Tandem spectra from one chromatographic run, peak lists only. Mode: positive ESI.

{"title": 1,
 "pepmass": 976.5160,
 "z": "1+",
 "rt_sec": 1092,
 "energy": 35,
 "Mz": [574.308, 616.358, 634.387, 916.365],
 "rel_int": [9, 16, 100, 4]}

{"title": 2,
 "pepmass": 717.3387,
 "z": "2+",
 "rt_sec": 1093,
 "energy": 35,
 "Mz": [460.273, 490.171, 554.344, 604.987, 673.403, 689.354, 699.225, 783.030, 816.844, 865.667, 872.587, 960.195, 1000.274, 1010.012],
 "rel_int": [45, 81, 51, 53, 72, 100, 85, 49, 73, 42, 57, 52, 43, 62]}

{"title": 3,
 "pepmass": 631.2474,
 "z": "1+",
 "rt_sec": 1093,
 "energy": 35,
 "Mz": [406.248, 440.008, 455.506, 469.200, 498.266, 512.497, 534.017, 536.726, 565.899, 567.312, 568.360, 587.270, 587.993, 613.106],
 "rel_int": [16, 43, 100, 13, 12, 14, 18, 12, 12, 21, 26, 39, 13, 51]}

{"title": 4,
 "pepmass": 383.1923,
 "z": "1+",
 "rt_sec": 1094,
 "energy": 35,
 "Mz": [209.094, 250.897, 273.304, 293.145, 294.940, 301.864, 313.909, 315.014, 329.234, 337.083, 352.316, 365.212, 374.056],
 "rel_int": [8, 4, 4, 4, 9, 3, 30, 100, 6, 4, 5, 19, 34]}

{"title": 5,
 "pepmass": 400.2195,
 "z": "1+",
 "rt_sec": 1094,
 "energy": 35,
 "Mz": [145.056, 163.036, 216.851, 220.983, 241.164, 250.801, 258.939, 276.863, 295.039, 382.669],
 "rel_int": [10, 21, 5, 6, 5, 62, 43, 13, 100, 23]}

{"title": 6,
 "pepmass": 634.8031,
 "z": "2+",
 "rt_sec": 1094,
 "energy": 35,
 "Mz": [221.098, 255.444, 397.142, 415.051, 473.259, 474.231, 503.806, 536.021, 553.529, 574.338, 603.372, 616.256, 617.156, 618.242],
 "rel_int": [25, 12, 12, 18, 24, 16, 13, 13, 11, 49, 20, 100, 53, 11]}

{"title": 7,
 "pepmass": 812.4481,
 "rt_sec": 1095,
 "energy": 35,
 "Mz": [572.453, 603.229, 632.351, 667.040, 680.615, 681.440, 723.649, 729.046, 736.746, 737.661, 738.451, 788.818, 789.449, 794.330],
 "rel_int": [22, 5, 100, 7, 22, 16, 5, 4, 17, 64, 9, 5, 10, 5]}

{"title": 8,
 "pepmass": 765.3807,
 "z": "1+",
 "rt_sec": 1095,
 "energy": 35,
 "Mz": [319.357, 387.447, 457.385, 533.099, 603.522, 616.187, 636.053, 679.139, 716.564, 726.496, 730.712, 743.247, 749.440, 752.839],
 "rel_int": [26, 100, 35, 26, 42, 43, 41, 80, 28, 29, 31, 31, 36, 47]}

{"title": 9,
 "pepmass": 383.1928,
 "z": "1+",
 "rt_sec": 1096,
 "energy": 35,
 "Mz": [209.152, 211.093, 292.987, 299.011, 314.095, 314.997, 317.183, 336.998, 347.313, 351.275, 365.050, 374.075],
 "rel_int": [13, 13, 5, 4, 40, 100, 8, 5, 6, 5, 17, 10]}

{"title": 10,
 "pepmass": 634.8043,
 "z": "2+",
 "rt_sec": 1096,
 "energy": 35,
 "Mz": [221.095, 255.236, 386.163, 397.222, 415.256, 423.302, 464.250, 481.294, 503.681, 535.737, 574.396, 616.490, 617.520, 755.911],
 "rel_int": [5, 6, 12, 11, 10, 4, 7, 12, 5, 10, 28, 100, 18, 4]}

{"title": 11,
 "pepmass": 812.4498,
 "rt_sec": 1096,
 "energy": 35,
 "Mz": [572.289, 632.333, 666.452, 667.405, 680.218, 681.011, 681.871, 723.187, 724.033, 737.169, 737.950, 789.061, 794.565, 802.943],
 "rel_int": [16, 93, 10, 7, 22, 52, 6, 14, 7, 100, 64, 30, 11, 8]}

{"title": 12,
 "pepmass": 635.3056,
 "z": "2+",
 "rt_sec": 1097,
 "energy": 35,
 "Mz": [221.177, 387.355, 415.258, 423.264, 473.307, 474.271, 530.193, 536.273, 544.592, 575.088, 603.226, 616.811, 617.442, 625.905],
 "rel_int": [24, 20, 17, 13, 12, 14, 16, 11, 17, 18, 11, 100, 83, 42]}

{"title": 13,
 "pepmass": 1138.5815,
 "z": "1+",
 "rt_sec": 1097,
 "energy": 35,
 "Mz": [574.469, 592.442, 754.380, 916.363, 958.431, 976.413, 1078.446, 1120.569],
 "rel_int": [7, 9, 3, 13, 78, 5, 100, 4]}

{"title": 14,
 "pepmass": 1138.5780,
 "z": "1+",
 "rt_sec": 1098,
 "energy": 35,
 "Mz": [574.427, 592.337, 796.368, 916.401, 958.426, 976.347, 1078.426, 1120.486],
 "rel_int": [8, 11, 4, 12, 53, 5, 100, 3]}

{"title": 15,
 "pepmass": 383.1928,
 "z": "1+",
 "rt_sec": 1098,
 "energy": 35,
 "Mz": [209.054, 211.112, 314.115, 315.024, 337.059, 365.078, 373.790],
 "rel_int": [10, 7, 28, 100, 6, 7, 12]}

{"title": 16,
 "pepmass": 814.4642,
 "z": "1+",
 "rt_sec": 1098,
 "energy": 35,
 "Mz": [255.310, 273.222, 395.427, 412.315, 443.319, 454.420, 472.349, 557.320, 574.359, 605.258, 616.429, 633.920, 634.554, 754.393],
 "rel_int": [3, 5, 6, 32, 6, 9, 40, 6, 37, 10, 4, 41, 100, 6]}

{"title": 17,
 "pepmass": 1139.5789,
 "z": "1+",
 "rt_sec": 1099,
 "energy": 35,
 "Mz": [574.316, 575.382, 592.437, 593.371, 797.444, 916.498, 917.552, 958.473, 959.512, 976.499, 1078.429, 1079.443, 1081.554, 1121.468],
 "rel_int": [8, 5, 11, 7, 5, 10, 11, 29, 35, 5, 69, 100, 99, 45]}

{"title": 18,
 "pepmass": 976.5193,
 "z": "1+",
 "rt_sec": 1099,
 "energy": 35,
 "Mz": [412.344, 430.318, 435.324, 557.327, 574.353, 592.343, 605.268, 616.402, 634.348, 652.428, 754.490, 796.426, 916.483],
 "rel_int": [4, 3, 7, 11, 81, 4, 19, 20, 100, 3, 6, 4, 39]}

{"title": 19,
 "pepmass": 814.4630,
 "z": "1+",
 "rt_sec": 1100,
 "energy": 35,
 "Mz": [273.205, 395.451, 412.297, 443.318, 454.381, 472.345, 574.332, 605.291, 634.329, 754.347],
 "rel_int": [4, 4, 23, 6, 6, 36, 29, 7, 100, 7]}

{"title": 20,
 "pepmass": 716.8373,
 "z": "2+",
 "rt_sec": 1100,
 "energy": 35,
 "Mz": [370.165, 423.325, 440.289, 478.029, 553.232, 557.444, 601.835, 626.690, 698.183, 699.276, 699.988, 707.520, 888.153, 959.030],
 "rel_int": [17, 12, 24, 15, 14, 10, 17, 31, 100, 38, 27, 19, 15, 13]}

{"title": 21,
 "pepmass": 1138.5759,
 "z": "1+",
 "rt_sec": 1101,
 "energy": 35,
 "Mz": [574.405, 592.499, 652.336, 754.394, 796.417, 916.460, 958.435, 976.369, 1078.435, 1120.337],
 "rel_int": [7, 11, 5, 3, 10, 14, 32, 5, 100, 4]}

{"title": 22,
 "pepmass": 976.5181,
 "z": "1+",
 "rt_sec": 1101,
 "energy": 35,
 "Mz": [435.282, 557.342, 574.322, 592.519, 605.340, 616.469, 634.348, 652.439, 796.476, 916.392],
 "rel_int": [6, 12, 76, 3, 18, 17, 100, 5, 8, 20]}

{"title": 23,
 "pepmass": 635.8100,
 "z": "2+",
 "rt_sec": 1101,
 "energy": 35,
 "Mz": [207.199, 221.032, 225.117, 369.262, 387.113, 397.216, 415.237, 474.235, 575.458, 581.182, 598.763, 617.329, 618.417, 893.341],
 "rel_int": [8, 19, 11, 10, 46, 11, 11, 20, 48, 19, 7, 100, 21, 9]}

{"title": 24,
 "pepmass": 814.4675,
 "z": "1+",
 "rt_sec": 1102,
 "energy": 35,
 "Mz": [574.425, 605.113, 634.360],
 "rel_int": [25, 8, 100]}

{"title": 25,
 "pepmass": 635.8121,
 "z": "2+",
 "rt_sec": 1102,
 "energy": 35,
 "Mz": [221.052, 225.134, 255.252, 387.191, 397.282, 415.210, 474.291, 575.333, 581.180, 603.462, 606.168, 617.357, 618.417, 626.371],
 "rel_int": [7, 7, 5, 17, 14, 6, 7, 100, 6, 8, 10, 95, 19, 7]}

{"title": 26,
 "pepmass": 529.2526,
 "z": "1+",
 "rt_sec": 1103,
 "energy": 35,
 "Mz": [213.140, 260.912, 277.242, 307.178, 332.024, 348.012, 351.349, 366.169, 420.995, 439.244, 444.097, 461.666, 511.096, 512.362],
 "rel_int": [43, 36, 30, 32, 20, 35, 33, 52, 27, 95, 62, 60, 100, 35]}

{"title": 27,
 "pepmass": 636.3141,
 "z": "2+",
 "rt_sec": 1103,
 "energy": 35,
 "Mz": [398.420, 416.292, 443.233, 576.426, 581.803, 595.203, 606.419, 617.484, 618.413],
 "rel_int": [4, 4, 4, 30, 4, 3, 4, 8, 100]}

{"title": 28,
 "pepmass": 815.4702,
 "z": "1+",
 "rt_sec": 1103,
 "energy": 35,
 "Mz": [558.437, 574.321, 575.404, 606.202, 617.382, 634.548, 635.393],
 "rel_int": [3, 4, 16, 7, 4, 30, 100]}

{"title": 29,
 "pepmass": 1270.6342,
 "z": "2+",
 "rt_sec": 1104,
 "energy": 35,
 "Mz": [1072.487, 1090.456],
 "rel_int": [3, 100]}

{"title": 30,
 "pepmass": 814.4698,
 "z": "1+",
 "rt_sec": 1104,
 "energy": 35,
 "Mz": [574.315, 605.254, 634.384],
 "rel_int": [27, 7, 100]}

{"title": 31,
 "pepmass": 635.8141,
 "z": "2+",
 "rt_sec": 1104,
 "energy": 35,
 "Mz": [256.179, 558.323, 575.330, 606.322, 617.400, 618.380],
 "rel_int": [5, 3, 90, 6, 100, 21]}

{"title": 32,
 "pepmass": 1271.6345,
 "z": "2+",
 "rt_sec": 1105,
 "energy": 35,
 "Mz": [1090.459, 1091.511],
 "rel_int": [100, 31]}

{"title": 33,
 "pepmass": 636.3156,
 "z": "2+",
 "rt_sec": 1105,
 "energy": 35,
 "Mz": [256.281, 574.460, 575.473, 576.489, 617.405, 618.417],
 "rel_int": [4, 3, 10, 46, 12, 100]}

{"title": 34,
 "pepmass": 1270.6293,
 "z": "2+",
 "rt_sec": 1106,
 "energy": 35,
 "Mz": [1072.515, 1090.439],
 "rel_int": [3, 100]}

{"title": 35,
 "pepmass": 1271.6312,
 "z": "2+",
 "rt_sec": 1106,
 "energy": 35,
 "Mz": [1090.420, 1091.461],
 "rel_int": [100, 33]}

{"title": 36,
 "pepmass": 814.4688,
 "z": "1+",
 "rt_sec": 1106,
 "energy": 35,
 "Mz": [574.357, 605.182, 634.355],
 "rel_int": [25, 8, 100]}

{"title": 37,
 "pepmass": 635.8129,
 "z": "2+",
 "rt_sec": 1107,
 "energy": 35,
 "Mz": [255.317, 256.317, 436.195, 437.269, 465.094, 482.432, 487.130, 574.671, 575.409, 600.163, 606.200, 617.353, 618.411],
 "rel_int": [4, 5, 3, 4, 5, 5, 3, 5, 51, 3, 3, 100, 15]}

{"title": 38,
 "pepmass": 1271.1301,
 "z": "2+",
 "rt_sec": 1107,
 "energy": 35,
 "Mz": [1090.396],
 "rel_int": [100]}

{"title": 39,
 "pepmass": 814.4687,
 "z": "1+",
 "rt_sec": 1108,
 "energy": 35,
 "Mz": [574.327, 605.257, 616.512, 634.315],
 "rel_int": [22, 7, 3, 100]}

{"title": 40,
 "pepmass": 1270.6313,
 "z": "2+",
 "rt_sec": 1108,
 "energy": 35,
 "Mz": [1090.473],
 "rel_int": [100]}

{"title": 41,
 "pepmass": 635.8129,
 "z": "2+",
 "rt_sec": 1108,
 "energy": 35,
 "Mz": [256.336, 436.174, 437.128, 464.176, 465.165, 481.415, 482.246, 486.205, 487.138, 575.459, 599.605, 600.240, 617.334, 618.490],
 "rel_int": [3, 5, 15, 6, 13, 10, 21, 4, 15, 24, 3, 9, 100, 10]}

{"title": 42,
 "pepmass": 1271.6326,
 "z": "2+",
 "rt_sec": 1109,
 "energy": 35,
 "Mz": [1090.469, 1091.525],
 "rel_int": [100, 36]}

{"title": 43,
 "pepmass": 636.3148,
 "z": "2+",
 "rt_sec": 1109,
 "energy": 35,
 "Mz": [424.173, 437.437, 438.380, 465.098, 466.184, 480.459, 482.197, 483.284, 488.169, 545.613, 576.494, 601.180, 617.651, 618.458],
 "rel_int": [7, 7, 15, 4, 7, 5, 12, 25, 10, 4, 13, 22, 9, 100]}

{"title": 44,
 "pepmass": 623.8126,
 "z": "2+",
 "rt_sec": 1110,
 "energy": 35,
 "Mz": [195.161, 353.431, 374.657, 411.343, 412.417, 464.253, 484.043, 507.847, 569.273, 570.177, 605.331, 606.802, 725.916, 743.923],
 "rel_int": [28, 18, 64, 100, 77, 31, 21, 36, 20, 67, 71, 87, 71, 49]}

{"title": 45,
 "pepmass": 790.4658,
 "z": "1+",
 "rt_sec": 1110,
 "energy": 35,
 "Mz": [754.490, 772.360],
 "rel_int": [6, 100]}

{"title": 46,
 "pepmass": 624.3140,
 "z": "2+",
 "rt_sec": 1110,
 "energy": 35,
 "Mz": [189.258, 413.310, 417.770, 422.785, 450.578, 462.186, 543.800, 558.719, 606.379, 607.464, 953.571, 1066.548, 1210.695, 1228.167],
 "rel_int": [37, 70, 49, 63, 25, 22, 89, 100, 27, 69, 21, 34, 28, 22]}

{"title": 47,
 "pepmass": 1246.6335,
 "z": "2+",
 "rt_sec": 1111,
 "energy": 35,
 "Mz": [592.341, 610.456, 772.483, 1210.472, 1228.419],
 "rel_int": [5, 8, 5, 75, 100]}

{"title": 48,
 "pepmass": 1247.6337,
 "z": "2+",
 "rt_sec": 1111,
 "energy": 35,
 "Mz": [592.411, 593.486, 610.293, 611.389, 772.333, 1210.529, 1211.523, 1212.624, 1228.485, 1229.529],
 "rel_int": [5, 4, 6, 5, 3, 34, 49, 4, 100, 71]}

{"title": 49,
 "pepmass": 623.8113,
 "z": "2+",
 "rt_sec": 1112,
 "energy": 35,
 "Mz": [195.072, 331.282, 378.918, 411.319, 412.278, 444.516, 448.349, 449.375, 461.219, 587.625, 591.111, 605.181, 606.326, 858.992],
 "rel_int": [17, 13, 9, 100, 20, 9, 8, 8, 32, 13, 23, 67, 48, 17]}

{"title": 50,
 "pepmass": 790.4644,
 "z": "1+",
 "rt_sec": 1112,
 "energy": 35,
 "Mz": [754.489, 772.397],
 "rel_int": [4, 100]}

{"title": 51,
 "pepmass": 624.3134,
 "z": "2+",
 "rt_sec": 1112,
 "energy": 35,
 "Mz": [189.119, 323.245, 379.175, 380.192, 412.969, 436.243, 448.394, 462.062, 543.727, 587.988, 606.282, 607.294, 667.656, 1210.542],
 "rel_int": [30, 28, 26, 24, 21, 20, 22, 44, 21, 24, 100, 59, 30, 26]}

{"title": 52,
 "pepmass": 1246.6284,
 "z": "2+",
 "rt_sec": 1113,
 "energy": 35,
 "Mz": [592.382, 610.277, 772.301, 1066.475, 1210.496, 1228.502],
 "rel_int": [5, 6, 5, 3, 66, 100]}

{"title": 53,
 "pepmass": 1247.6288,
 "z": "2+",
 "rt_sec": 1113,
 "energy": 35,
 "Mz": [592.401, 610.299, 772.308, 1210.514, 1211.547, 1228.437, 1229.471],
 "rel_int": [3, 6, 5, 30, 52, 100, 59]}

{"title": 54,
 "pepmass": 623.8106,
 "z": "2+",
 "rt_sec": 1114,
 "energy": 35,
 "Mz": [189.151, 195.054, 322.195, 375.702, 379.294, 411.210, 412.292, 436.107, 442.961, 461.177, 484.799, 587.324, 605.059, 606.135],
 "rel_int": [26, 12, 14, 22, 14, 64, 28, 19, 12, 48, 28, 22, 100, 51]}

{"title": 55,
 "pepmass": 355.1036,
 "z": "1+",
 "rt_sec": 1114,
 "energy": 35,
 "Mz": [163.008, 193.006],
 "rel_int": [100, 8]}

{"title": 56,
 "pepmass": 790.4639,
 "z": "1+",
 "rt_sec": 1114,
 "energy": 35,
 "Mz": [754.299, 772.342],
 "rel_int": [5, 100]}

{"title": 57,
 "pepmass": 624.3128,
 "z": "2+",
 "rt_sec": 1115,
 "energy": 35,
 "Mz": [189.062, 323.347, 380.247, 381.055, 413.330, 443.682, 444.443, 450.317, 462.078, 543.203, 588.065, 606.205, 607.211, 715.959],
 "rel_int": [13, 10, 17, 13, 33, 14, 11, 12, 50, 30, 28, 100, 60, 13]}

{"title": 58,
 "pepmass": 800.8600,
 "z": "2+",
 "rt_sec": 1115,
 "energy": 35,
 "Mz": [486.787, 640.324, 671.216, 713.195, 719.362, 722.412, 736.388, 749.236, 757.010, 783.232, 784.104, 893.641, 987.805, 1024.203],
 "rel_int": [18, 32, 15, 21, 25, 22, 100, 31, 63, 18, 15, 20, 18, 15]}

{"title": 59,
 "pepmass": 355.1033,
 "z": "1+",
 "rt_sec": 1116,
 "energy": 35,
 "Mz": [145.031, 163.047, 179.193, 193.068],
 "rel_int": [3, 100, 4, 8]}

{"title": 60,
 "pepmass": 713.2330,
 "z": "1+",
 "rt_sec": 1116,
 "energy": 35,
 "Mz": [239.109, 294.154, 308.968, 367.422, 456.086, 514.117, 531.446, 532.335, 533.330, 548.456, 550.908, 669.284, 694.365, 695.329],
 "rel_int": [8, 4, 4, 4, 4, 4, 27, 100, 19, 4, 5, 8, 49, 20]}

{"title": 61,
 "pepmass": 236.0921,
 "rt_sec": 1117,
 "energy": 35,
 "Mz": [86.084, 87.112, 166.120],
 "rel_int": [100, 50, 5]}

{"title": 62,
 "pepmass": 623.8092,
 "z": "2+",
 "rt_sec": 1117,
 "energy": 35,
 "Mz": [322.049, 376.173, 379.201, 380.069, 411.220, 427.450, 436.275, 440.360, 443.140, 461.300, 558.246, 587.248, 605.285, 606.321],
 "rel_int": [11, 12, 14, 14, 56, 13, 11, 13, 17, 53, 18, 12, 100, 27]}

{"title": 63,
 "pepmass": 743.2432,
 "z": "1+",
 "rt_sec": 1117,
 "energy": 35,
 "Mz": [269.102, 414.412, 560.370, 561.588, 562.377, 578.462, 579.584, 580.480, 581.456, 607.130, 608.494, 621.041, 656.393, 725.408],
 "rel_int": [4, 4, 8, 10, 46, 12, 31, 100, 14, 11, 9, 7, 4, 7]}

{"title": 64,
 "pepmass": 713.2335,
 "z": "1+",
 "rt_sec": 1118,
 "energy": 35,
 "Mz": [222.165, 294.256, 368.429, 531.302, 532.449, 533.494, 547.248, 624.531, 658.857, 669.244, 670.625, 676.623, 694.246, 695.297],
 "rel_int": [8, 9, 12, 31, 100, 24, 10, 10, 12, 32, 8, 10, 44, 27]}

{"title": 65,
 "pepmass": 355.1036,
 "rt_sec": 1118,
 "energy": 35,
 "Mz": [105.031, 145.010, 163.163, 179.203, 193.104, 221.161, 310.056, 319.138, 337.117],
 "rel_int": [4, 5, 100, 20, 4, 8, 7, 7, 7]}

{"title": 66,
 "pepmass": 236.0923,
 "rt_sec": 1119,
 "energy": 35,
 "Mz": [86.107, 87.092, 166.178],
 "rel_int": [100, 51, 5]}

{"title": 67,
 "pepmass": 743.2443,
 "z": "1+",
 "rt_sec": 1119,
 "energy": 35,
 "Mz": [553.926, 560.492, 561.352, 562.449, 563.466, 566.755, 578.463, 579.534, 580.476, 581.577, 652.723, 656.079, 725.301],
 "rel_int": [4, 7, 10, 48, 9, 3, 16, 32, 100, 15, 4, 4, 6]}

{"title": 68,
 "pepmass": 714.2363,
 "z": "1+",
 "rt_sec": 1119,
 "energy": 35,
 "Mz": [344.268, 375.310, 519.819, 528.265, 532.827, 535.287, 547.385, 551.749, 641.276, 652.280, 661.795, 687.885, 696.329, 702.772],
 "rel_int": [48, 87, 55, 46, 63, 76, 77, 56, 46, 49, 46, 75, 80, 100]}

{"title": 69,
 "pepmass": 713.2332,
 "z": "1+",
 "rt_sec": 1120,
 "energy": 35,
 "Mz": [223.131, 293.226, 294.301, 310.236, 473.393, 516.516, 532.332, 533.383, 547.900, 627.046, 647.432, 694.830, 695.504, 696.180],
 "rel_int": [19, 29, 28, 21, 15, 19, 100, 38, 17, 21, 20, 26, 18, 19]}

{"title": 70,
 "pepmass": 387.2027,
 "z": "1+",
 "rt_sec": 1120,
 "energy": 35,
 "Mz": [149.144, 161.052, 163.135, 189.168, 207.007, 224.969, 248.258, 254.917, 298.943, 309.227, 341.207, 351.068, 368.126, 369.146],
 "rel_int": [13, 15, 7, 8, 100, 65, 8, 6, 21, 10, 7, 15, 9, 75]}

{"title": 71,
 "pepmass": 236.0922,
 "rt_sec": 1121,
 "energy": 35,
 "Mz": [86.095, 87.094, 166.163],
 "rel_int": [100, 51, 5]}

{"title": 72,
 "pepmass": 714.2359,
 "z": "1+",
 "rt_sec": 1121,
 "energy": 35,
 "Mz": [222.118, 293.988, 310.275, 367.238, 405.185, 466.459, 478.856, 530.671, 532.663, 533.478, 534.450, 585.307, 629.761, 696.254],
 "rel_int": [43, 34, 28, 44, 59, 95, 49, 30, 35, 27, 42, 32, 44, 100]}

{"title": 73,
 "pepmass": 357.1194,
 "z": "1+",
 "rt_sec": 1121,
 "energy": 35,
 "Mz": [123.075, 139.037, 165.167, 181.140, 258.161, 266.131, 266.810, 274.971, 289.943, 296.036, 311.780, 338.857, 340.384, 347.689],
 "rel_int": [14, 14, 22, 12, 28, 19, 25, 24, 20, 17, 100, 53, 45, 21]}

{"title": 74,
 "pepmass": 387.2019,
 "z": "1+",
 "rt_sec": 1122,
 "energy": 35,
 "Mz": [161.154, 203.134, 207.155, 224.964, 248.167, 299.133, 309.004, 322.699, 342.321, 351.271, 359.123, 368.448, 369.169, 377.995],
 "rel_int": [11, 7, 100, 46, 9, 43, 29, 7, 9, 29, 11, 20, 58, 7]}

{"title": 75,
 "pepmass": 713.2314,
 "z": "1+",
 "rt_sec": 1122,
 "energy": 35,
 "Mz": [222.152, 223.234, 293.227, 294.288, 438.167, 531.421, 532.373, 533.411, 551.293, 584.114, 669.327, 694.642, 695.482, 696.407],
 "rel_int": [18, 24, 58, 62, 17, 26, 43, 42, 25, 100, 22, 23, 32, 31]}

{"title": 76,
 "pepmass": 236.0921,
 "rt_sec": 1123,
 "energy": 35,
 "Mz": [86.108, 87.093, 166.058],
 "rel_int": [100, 53, 6]}

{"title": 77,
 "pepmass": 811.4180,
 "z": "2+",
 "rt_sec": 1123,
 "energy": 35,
 "Mz": [666.123, 679.828, 680.479, 681.444, 723.146, 727.978, 736.766, 737.589, 788.544, 793.590, 1164.401, 1165.459, 1166.468, 1222.495],
 "rel_int": [9, 11, 51, 7, 10, 8, 100, 40, 21, 7, 7, 19, 9, 7]}

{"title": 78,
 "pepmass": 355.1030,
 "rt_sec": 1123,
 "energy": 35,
 "Mz": [129.173, 145.087, 163.052, 179.004, 193.063, 201.043, 259.056, 266.882, 280.280, 309.924, 310.816, 319.118, 337.085, 338.307],
 "rel_int": [11, 7, 100, 23, 8, 7, 6, 5, 10, 67, 5, 19, 44, 10]}

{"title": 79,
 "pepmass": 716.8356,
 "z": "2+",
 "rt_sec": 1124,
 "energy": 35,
 "Mz": [226.059, 325.214, 436.209, 444.567, 452.924, 490.367, 524.533, 534.263, 552.328, 621.544, 635.071, 656.847, 681.254, 698.191],
 "rel_int": [42, 23, 20, 14, 21, 35, 10, 30, 100, 14, 14, 9, 9, 11]}

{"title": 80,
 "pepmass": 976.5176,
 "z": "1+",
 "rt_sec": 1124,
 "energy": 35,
 "Mz": [574.404, 592.427, 634.328, 754.510, 916.397, 958.565],
 "rel_int": [10, 7, 3, 11, 100, 3]}

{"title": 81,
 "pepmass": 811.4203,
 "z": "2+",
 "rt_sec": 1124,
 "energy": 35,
 "Mz": [666.239, 680.258, 681.039, 722.922, 728.114, 736.463, 737.063, 788.549, 794.080, 1066.475, 1164.526, 1165.501, 1166.515, 1222.537],
 "rel_int": [15, 37, 19, 16, 7, 18, 100, 21, 8, 6, 6, 17, 7, 7]}

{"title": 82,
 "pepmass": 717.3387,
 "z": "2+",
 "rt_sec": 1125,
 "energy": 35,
 "Mz": [226.191, 325.301, 340.350, 436.149, 444.394, 453.174, 472.153, 490.399, 524.535, 534.273, 552.344, 588.598, 699.263, 960.198],
 "rel_int": [13, 17, 5, 14, 4, 10, 6, 29, 4, 19, 100, 5, 12, 4]}

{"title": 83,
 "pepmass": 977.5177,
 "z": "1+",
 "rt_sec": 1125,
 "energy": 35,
 "Mz": [574.392, 575.439, 592.460, 754.404, 755.468, 916.469, 917.424],
 "rel_int": [10, 4, 7, 9, 5, 100, 54]}

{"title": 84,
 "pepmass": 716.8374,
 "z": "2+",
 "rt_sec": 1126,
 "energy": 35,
 "Mz": [226.227, 325.260, 436.230, 439.404, 453.246, 490.345, 524.070, 534.285, 552.282, 699.297],
 "rel_int": [15, 8, 15, 4, 8, 26, 4, 18, 100, 4]}

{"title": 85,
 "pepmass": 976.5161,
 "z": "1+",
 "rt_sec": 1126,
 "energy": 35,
 "Mz": [574.408, 592.531, 754.389, 916.413],
 "rel_int": [9, 7, 9, 100]}

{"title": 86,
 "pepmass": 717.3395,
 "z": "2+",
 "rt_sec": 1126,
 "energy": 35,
 "Mz": [226.156, 325.216, 436.224, 439.309, 452.845, 490.228, 524.205, 534.427, 552.257, 604.312, 699.338],
 "rel_int": [18, 9, 16, 3, 6, 20, 10, 19, 100, 5, 4]}

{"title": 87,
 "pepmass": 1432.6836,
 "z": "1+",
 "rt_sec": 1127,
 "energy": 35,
 "Mz": [754.389, 916.482, 1030.484, 1048.524, 1210.429, 1270.388, 1372.458, 1414.616],
 "rel_int": [6, 5, 6, 6, 11, 4, 100, 4]}

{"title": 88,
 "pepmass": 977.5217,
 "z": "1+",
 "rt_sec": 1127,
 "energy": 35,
 "Mz": [574.418, 575.469, 592.402, 593.415, 754.430, 755.445, 814.427, 916.441, 917.430, 959.508],
 "rel_int": [12, 7, 7, 5, 12, 10, 4, 100, 98, 3]}

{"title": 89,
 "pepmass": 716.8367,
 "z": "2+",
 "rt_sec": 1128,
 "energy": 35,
 "Mz": [226.203, 325.199, 340.202, 435.542, 436.308, 453.134, 490.329, 524.282, 534.284, 552.301],
 "rel_int": [16, 11, 3, 3, 12, 9, 19, 4, 14, 100]}

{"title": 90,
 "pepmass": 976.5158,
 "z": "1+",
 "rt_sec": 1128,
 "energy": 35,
 "Mz": [574.477, 592.502, 634.515, 754.380, 814.456, 916.346],
 "rel_int": [11, 9, 3, 20, 9, 100]}

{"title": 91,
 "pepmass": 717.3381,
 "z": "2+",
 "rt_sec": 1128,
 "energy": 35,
 "Mz": [226.255, 325.282, 340.264, 436.150, 439.373, 453.211, 490.363, 524.249, 534.275, 552.248, 699.337],
 "rel_int": [18, 12, 5, 19, 4, 12, 27, 6, 17, 100, 8]}

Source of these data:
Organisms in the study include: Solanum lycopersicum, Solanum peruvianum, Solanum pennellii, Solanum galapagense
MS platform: LTQ-FT (Thermo Fisher Scientific)
This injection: organism: Solanum galapagense; tissue: fruit; cultivar: LA1408
Study: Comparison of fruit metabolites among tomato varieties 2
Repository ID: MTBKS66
